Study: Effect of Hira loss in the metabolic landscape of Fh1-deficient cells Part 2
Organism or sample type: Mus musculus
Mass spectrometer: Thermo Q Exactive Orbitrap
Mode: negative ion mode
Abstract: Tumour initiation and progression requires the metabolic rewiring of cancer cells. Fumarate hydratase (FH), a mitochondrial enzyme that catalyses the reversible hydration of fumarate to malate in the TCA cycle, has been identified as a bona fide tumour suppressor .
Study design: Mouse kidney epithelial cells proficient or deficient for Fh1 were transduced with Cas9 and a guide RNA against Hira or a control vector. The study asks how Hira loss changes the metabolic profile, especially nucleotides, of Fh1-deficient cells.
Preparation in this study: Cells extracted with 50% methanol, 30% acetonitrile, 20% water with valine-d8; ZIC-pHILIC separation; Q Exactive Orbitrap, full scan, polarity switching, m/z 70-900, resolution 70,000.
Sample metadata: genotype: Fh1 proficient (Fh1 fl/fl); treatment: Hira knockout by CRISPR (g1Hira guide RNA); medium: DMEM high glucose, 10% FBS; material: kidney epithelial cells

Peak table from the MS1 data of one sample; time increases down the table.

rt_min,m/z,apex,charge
3.20,219.187,1.2e5,-
3.20,172.958,9.2e4,-
3.20,174.077,6.7e4,-
3.22,73.030,8.4e5,-
3.22,250.037,1.7e5,-
3.22,196.073,1.6e5,-
3.22,219.164,1.0e5,-
3.24,144.067,2.0e5,-
3.24,355.098,1.6e5,-
3.24,203.104,9.1e4,-
3.28,312.012,9.3e4,-
3.30,98.025,6.9e5,-
3.30,208.119,3.4e5,1
3.30,216.088,1.5e5,-
3.30,216.051,7.3e4,-
3.30,197.043,6.8e4,-
3.30,83.025,6.6e4,-
3.32,206.047,3.2e5,-
3.32,80.965,2.7e5,-
3.32,377.143,2.5e5,-
3.32,337.162,1.0e5,-
3.35,73.030,8.0e5,-
3.35,272.019,1.0e5,-
3.37,82.954,2.6e5,-
3.37,106.041,1.2e5,-
3.37,84.951,9.6e4,-
3.39,219.184,9.5e4,-
3.41,85.030,5.7e5,-
3.43,196.029,8.4e4,-
3.43,101.065,7.0e4,-
3.45,256.086,7.3e4,-
3.47,215.047,9.0e4,-
3.47,190.010,7.4e4,-
3.47,199.072,6.6e4,-
3.49,111.045,9.0e4,-
3.49,80.012,7.9e4,-
3.51,98.025,7.4e5,-
3.51,147.045,1.5e5,-
3.51,180.067,1.2e5,-
3.51,140.919,7.7e4,-
